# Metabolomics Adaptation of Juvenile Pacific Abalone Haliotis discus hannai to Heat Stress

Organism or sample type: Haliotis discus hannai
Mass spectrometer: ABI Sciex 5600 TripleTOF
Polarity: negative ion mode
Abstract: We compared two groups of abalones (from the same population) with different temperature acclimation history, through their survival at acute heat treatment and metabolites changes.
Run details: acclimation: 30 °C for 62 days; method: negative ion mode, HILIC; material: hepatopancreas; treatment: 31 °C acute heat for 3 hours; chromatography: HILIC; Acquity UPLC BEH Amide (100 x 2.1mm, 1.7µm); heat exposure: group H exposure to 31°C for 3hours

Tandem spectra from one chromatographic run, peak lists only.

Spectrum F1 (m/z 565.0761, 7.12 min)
78.9588 [4], 96.9599 [4], 175.0256 [4], 210.9998 [4], 227.0699 [4], 241.0146 [8], 248.9327 [4], 261.1041 [4], 280.0212 [4], 320.9795 [6], 323.0247 [100], 384.9789 [16], 385.1223 [4], 406.9593 [4]

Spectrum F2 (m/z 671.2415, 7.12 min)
78.9613 [6], 87.0060 [12], 115.0043 [12], 157.0156 [6], 175.0237 [31], 193.0376 [6], 218.0077 [6], 230.0847 [6], 273.0201 [6], 300.0452 [100], 301.0245 [6], 319.0338 [12], 323.0095 [6], 351.0600 [31], 443.0906 [5], 446.1338 [5], 454.1421 [5], 458.2091 [5], 477.0034 [5], 521.2290 [5], 522.1727 [5], 526.9394 [5], 530.9017 [5], 531.1511 [5], 540.1766 [5], 547.2448 [5], 591.2533 [12], 593.0041 [5], 599.0562 [5], 604.3129 [5], 608.1432 [5], 611.4052 [6], 635.2517 [6], 652.2089 [6], 653.1459 [6], 653.2716 [6]

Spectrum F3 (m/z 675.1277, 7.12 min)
175.0275 [15], 323.0247 [100], 351.0600 [40]

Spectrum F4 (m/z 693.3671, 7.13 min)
145.0936 [24], 175.0237 [32], 193.0493 [16], 257.1003 [8], 259.1413 [100], 285.1475 [8], 303.1617 [87], 323.0297 [62], 329.1760 [16], 351.0600 [41], 373.1649 [8], 389.1510 [16], 407.1719 [8], 507.1983 [7], 510.2031 [7], 511.2448 [7], 516.1817 [7], 518.0160 [7], 525.1796 [7], 529.2097 [7], 530.9309 [7], 556.0375 [7], 562.4848 [7], 574.1061 [7], 577.0730 [7], 578.2416 [7], 581.0566 [7], 587.1633 [7], 597.3925 [7], 599.3416 [7], 605.3359 [7], 606.1245 [7], 612.3890 [7], 616.0634 [7], 619.0982 [7], 649.3445 [16]

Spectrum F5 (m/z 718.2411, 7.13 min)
79.9622 [29], 154.9866 [33], 173.0087 [33], 175.0330 [67], 177.0318 [33], 183.0524 [29], 199.0030 [29], 214.0831 [29], 217.0335 [29], 259.1368 [33], 265.1435 [67], 300.0646 [33], 303.1642 [67], 337.0732 [33], 351.0521 [33], 366.0702 [33], 497.1056 [29], 523.9951 [33], 538.1373 [100], 558.1670 [67], 563.0316 [29], 574.7595 [29], 576.1923 [29], 590.8604 [29], 596.0263 [29], 597.2139 [29], 605.2979 [29], 610.1411 [29], 636.2828 [29], 649.3194 [29], 652.4421 [29], 654.7055 [29], 655.2809 [29], 693.2718 [33], 700.0596 [33], 700.1711 [67]

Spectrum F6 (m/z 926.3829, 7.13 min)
87.0087 [29], 115.0104 [29], 175.0349 [29], 184.0634 [29], 300.0330 [29], 319.1467 [29], 323.0146 [29], 347.1582 [33], 351.0547 [67], 352.0587 [29], 408.1707 [29], 449.1784 [29], 455.1399 [29], 469.1420 [29], 480.0437 [29], 538.1633 [33], 558.1537 [29], 573.1704 [29], 575.0257 [33], 578.1943 [33], 596.1772 [67], 601.8730 [29], 658.3279 [29], 674.3104 [29], 698.2054 [29], 705.2225 [29], 718.2054 [100], 745.1054 [29], 746.2298 [29], 762.2539 [29], 804.2900 [29], 826.2744 [29], 830.2744 [29], 844.2052 [29], 866.2574 [29], 866.9938 [29]

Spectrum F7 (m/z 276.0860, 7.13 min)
61.9899 [100], 63.9930 [21], 71.0105 [21], 84.0483 [21], 89.0233 [21], 96.9573 [21], 102.0539 [50], 108.0027 [21], 110.0615 [21], 124.0038 [21], 128.0327 [50], 146.0518 [21], 147.0283 [21]

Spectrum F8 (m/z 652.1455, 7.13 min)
131.0348 [3], 175.0240 [24], 300.0506 [100], 351.0528 [47]

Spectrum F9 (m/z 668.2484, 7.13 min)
122.9778 [15], 129.0237 [7], 131.0332 [7], 145.0126 [7], 175.0259 [15], 190.0777 [7], 216.0475 [15], 234.0649 [15], 300.0530 [100], 306.0441 [7], 311.1617 [7], 316.0743 [15], 332.0487 [15], 349.0466 [7], 350.0714 [22], 351.0580 [37], 367.0475 [15], 378.0215 [7], 449.1525 [7], 451.1203 [37], 467.1391 [7], 469.0607 [6], 474.1144 [6], 478.0791 [6], 488.1020 [6], 490.2435 [6], 511.1440 [6], 518.1960 [6], 523.1760 [6], 532.0853 [6], 572.1290 [6], 577.2327 [6], 582.1252 [6], 586.3882 [6], 624.2606 [7], 652.1418 [7]

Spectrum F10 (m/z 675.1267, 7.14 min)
118.0506 [4], 171.0111 [4], 175.0259 [18], 193.0399 [4], 323.0303 [100], 351.0501 [52]

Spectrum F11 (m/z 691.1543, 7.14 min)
72.9911 [14], 99.0146 [14], 101.0244 [14], 113.0253 [14], 129.0253 [14], 131.0316 [16], 142.0562 [14], 145.0194 [14], 146.0450 [16], 157.0124 [16], 171.0019 [14], 173.0090 [16], 175.0296 [32], 193.0458 [16], 273.0183 [16], 321.0154 [16], 323.0278 [100], 339.0453 [16], 351.0449 [63], 352.0514 [32], 395.1236 [14], 476.1821 [14], 490.8411 [14], 492.1559 [14], 501.0276 [14], 508.9129 [14], 514.1987 [14], 529.1880 [14], 555.1608 [14], 557.1558 [14], 566.1246 [14], 571.0001 [14], 589.2025 [14], 630.0110 [16], 651.6718 [16], 675.2498 [16]

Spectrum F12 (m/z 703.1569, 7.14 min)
131.0332 [5], 175.0240 [42], 193.0341 [4], 351.0528 [100]
